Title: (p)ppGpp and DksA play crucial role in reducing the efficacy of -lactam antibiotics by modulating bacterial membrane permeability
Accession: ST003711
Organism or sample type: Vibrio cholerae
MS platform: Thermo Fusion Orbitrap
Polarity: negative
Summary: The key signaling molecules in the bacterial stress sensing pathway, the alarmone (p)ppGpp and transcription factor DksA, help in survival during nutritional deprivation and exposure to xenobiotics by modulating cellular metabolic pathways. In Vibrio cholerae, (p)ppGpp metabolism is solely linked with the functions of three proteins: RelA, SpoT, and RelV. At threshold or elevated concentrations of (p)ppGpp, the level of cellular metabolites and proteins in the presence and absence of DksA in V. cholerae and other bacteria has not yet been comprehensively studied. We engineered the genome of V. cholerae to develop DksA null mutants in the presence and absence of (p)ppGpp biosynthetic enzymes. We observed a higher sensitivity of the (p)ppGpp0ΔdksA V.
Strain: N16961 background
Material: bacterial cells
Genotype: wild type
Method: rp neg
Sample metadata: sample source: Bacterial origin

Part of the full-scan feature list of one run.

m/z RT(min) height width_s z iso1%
554.123 2.26 7.6e3 16 - -
253.827 2.26 6.9e3 25 - -
100.004 2.26 6.3e3 30 - -
243.899 2.29 2.5e4 19 - -
115.040 2.29 2.5e4 173 - -
488.829 2.29 5.8e3 97 - -
173.550 2.29 5.2e3 21 - -
186.929 2.29 5.1e3 67 - -
232.935 2.29 5.0e3 218 - -
490.818 2.29 3.9e3 23 - -
608.080 2.29 3.8e3 23 - -
135.031 2.29 3.6e3 41 - -
617.226 2.29 3.3e3 62 - -
292.870 2.29 3.2e3 19 - -
189.040 2.32 6.7e3 11 - -
361.872 2.32 5.6e3 32 - -
136.894 2.32 4.4e3 12 - -
305.861 2.32 3.7e3 35 - -
199.098 2.32 2.9e3 27 - -
303.914 2.35 3.3e4 188 - -
221.843 2.35 2.9e4 103 - -
257.914 2.35 2.6e4 124 - -
209.834 2.35 1.7e4 97 - -
112.999 2.35 1.7e4 104 - -
353.896 2.35 1.5e4 99 - -
136.863 2.35 1.4e4 34 - -
260.916 2.35 1.2e4 64 - -
127.870 2.35 1.1e4 97 - -
275.919 2.35 1.0e4 159 - -
269.845 2.35 7.7e3 48 - -
291.884 2.35 5.2e3 12 - -
343.867 2.35 5.0e3 34 - -
90.774 2.35 4.3e3 14 - -
182.919 2.35 3.7e3 23 - -
166.833 2.35 3.5e3 18 - -
179.842 2.35 3.5e3 18 - -
501.912 2.35 3.3e3 9 - -
228.905 2.35 2.7e3 9 - -
164.957 2.38 1.4e4 101 - -
226.909 2.38 9.8e3 30 - -
184.916 2.38 6.6e3 19 - -
237.908 2.38 5.9e3 73 - -
223.902 2.38 4.7e3 74 - -
377.844 2.38 4.5e3 9 - -
159.887 2.38 4.1e3 60 - -
433.837 2.38 3.2e3 11 - -
196.922 2.38 3.1e3 19 - -
257.919 2.38 2.8e3 18 - -
304.909 2.38 2.6e3 30 - -
72.993 2.41 2.2e4 117 - -
91.014 2.41 1.7e4 16 - -
164.947 2.41 8.9e3 81 - -
356.831 2.41 8.7e3 14 - -
163.847 2.41 8.3e3 87 - -
163.897 2.41 7.1e3 57 - -
223.840 2.41 6.9e3 184 - -
119.907 2.41 4.5e3 113 - -
209.004 2.41 3.7e3 11 - -
232.945 2.41 3.4e3 41 - -
147.941 2.41 3.3e3 48 - -
240.929 2.41 2.5e3 19 - -
248.054 2.44 3.1e4 11 - -
346.056 2.44 2.1e4 25 - -
76.012 2.44 7.3e3 124 - -
157.863 2.44 4.9e3 51 - -
209.935 2.44 4.1e3 71 - -
203.844 2.44 4.0e3 41 - -
160.893 2.44 3.8e3 62 - -
367.927 2.44 3.5e3 11 - -
201.113 2.44 3.3e3 12 - -
172.958 2.44 3.0e3 21 - -
392.868 2.44 2.8e3 21 - -
165.844 2.44 2.6e3 16 - -
275.880 2.47 2.1e4 177 - -
90.992 2.47 1.7e4 19 - -
180.067 2.47 1.3e4 11 - -
187.874 2.47 1.1e4 103 - -
387.985 2.47 8.4e3 12 - -
324.989 2.47 6.1e3 9 - -
214.893 2.47 3.3e3 32 - -
179.035 2.47 3.0e3 14 - -
230.874 2.47 2.4e3 14 - -
282.880 2.47 2.3e3 14 - -
163.941 2.50 1.6e4 168 - -
91.015 2.50 1.4e4 16 - -
311.050 2.50 1.4e4 12 - -
251.017 2.50 1.0e4 16 - -
122.894 2.50 6.4e3 103 - -
325.997 2.50 5.5e3 7 - -
379.037 2.50 4.2e3 7 - -
124.894 2.50 3.9e3 78 - -
343.906 2.50 2.9e3 25 - -
134.865 2.53 3.3e4 294 - -
275.010 2.53 1.9e4 9 - -
90.993 2.53 1.7e4 21 - -
185.046 2.53 9.6e3 16 - -
342.997 2.53 7.6e3 7 - -
201.906 2.53 5.3e3 258 - -
116.921 2.53 4.5e3 12 - -
446.906 2.53 4.4e3 14 - -
278.853 2.53 2.6e3 16 - -
112.040 2.53 2.5e3 11 - -
216.872 2.53 2.4e3 11 - -
117.929 2.56 3.4e4 51 - -
229.874 2.56 2.4e4 173 - -
257.955 2.56 4.7e3 37 - -
283.913 2.56 4.7e3 39 - -
295.905 2.56 4.4e3 30 - -
533.174 2.56 4.1e3 16 - -
401.926 2.56 3.7e3 18 - -
164.035 2.56 3.0e3 23 - -
134.047 2.59 3.2e4 35 - -
141.056 2.59 1.1e4 18 - -
240.903 2.59 5.1e3 96 - -
433.871 2.59 4.4e3 14 - -
95.025 2.59 3.9e3 41 - -
112.004 2.59 3.6e3 37 - -
224.909 2.62 9.3e3 97 - -
256.893 2.62 7.9e3 73 - -
365.884 2.62 7.1e3 30 - -
220.147 2.62 6.0e3 149 - -
260.999 2.62 3.9e3 14 - -
377.844 2.62 3.6e3 9 - -
323.910 2.62 3.4e3 28 - -
301.918 2.62 2.8e3 25 - -
193.012 2.65 2.1e4 16 - -
335.891 2.65 1.7e4 248 - -
91.014 2.65 1.5e4 25 - -
219.863 2.65 9.8e3 44 - -
189.871 2.65 8.4e3 34 - -
91.235 2.65 6.9e3 51 - -
315.953 2.65 5.7e3 16 - -
391.888 2.65 3.6e3 18 - -
139.040 2.65 2.9e3 25 - -
327.877 2.65 2.9e3 11 - -
161.842 2.65 2.8e3 16 - -
170.944 2.68 5.8e3 18 - -
217.850 2.68 5.1e3 65 - -
211.914 2.68 4.0e3 46 - -
138.860 2.68 3.8e3 41 - -
231.944 2.68 3.7e3 35 - -
159.894 2.68 3.7e3 48 - -
195.855 2.68 2.8e3 7 - -
433.837 2.68 2.4e3 16 - -
192.929 2.71 3.0e4 7 - -
88.988 2.71 1.3e4 110 - -
90.774 2.71 4.2e3 14 - -
291.884 2.71 3.0e3 9 - -
118.932 2.71 2.6e3 14 - -
156.030 2.71 2.2e3 9 - -
142.996 2.74 1.2e4 90 - -
94.925 2.74 4.8e3 50 - -
256.921 2.74 3.3e3 16 - -
275.010 2.77 3.0e4 9 - -
72.993 2.77 2.4e4 44 - -
276.018 2.77 2.1e4 9 - -
321.015 2.77 1.6e4 9 - -
144.066 2.77 1.3e4 494 - -
342.997 2.77 8.7e3 7 - -
410.985 2.77 4.2e3 7 - -
216.937 2.77 3.5e3 18 - -
334.880 2.77 3.5e3 16 - -
170.991 2.77 3.1e3 14 - -
587.030 2.77 3.0e3 21 - -
229.083 2.77 2.8e3 11 - -
389.003 2.80 9.7e3 7 - -
300.902 2.80 4.8e3 41 - -
344.005 2.80 4.2e3 7 - -
209.927 2.80 2.9e3 19 - -
200.056 2.82 7.9e3 14 - -
670.165 2.82 5.2e3 27 - -
156.066 2.82 3.4e3 16 - -
536.823 2.82 3.2e3 16 - -
424.818 2.85 8.1e3 88 - -
174.023 2.85 7.3e3 9 - -
114.990 2.85 6.2e3 39 - -
655.109 2.85 5.4e3 9 - -
182.900 2.85 4.4e3 92 - -
159.986 2.85 2.7e3 34 - -
389.037 2.88 8.7e3 16 - -
242.011 2.88 4.8e3 7 - -
168.949 2.88 4.7e3 46 - -
136.894 2.88 4.6e3 32 - -
173.118 2.88 3.8e3 51 - -
146.934 2.88 3.5e3 67 - -
257.078 2.91 3.3e4 14 - -
90.773 2.91 7.3e3 48 - -
302.899 2.91 5.8e3 184 - -
223.963 2.91 5.0e3 209 - -
179.981 2.91 4.3e3 85 - -
228.905 2.91 3.8e3 11 - -
105.936 2.91 3.5e3 48 - -
501.912 2.91 3.3e3 23 - -
401.016 2.91 3.2e3 42 - -
237.898 2.91 2.6e3 35 - -
103.040 2.94 2.9e4 14 - -
234.856 2.94 4.6e3 64 - -
192.933 2.94 3.8e3 90 - -
240.911 2.94 3.8e3 62 - -
410.812 2.94 3.7e3 41 - -
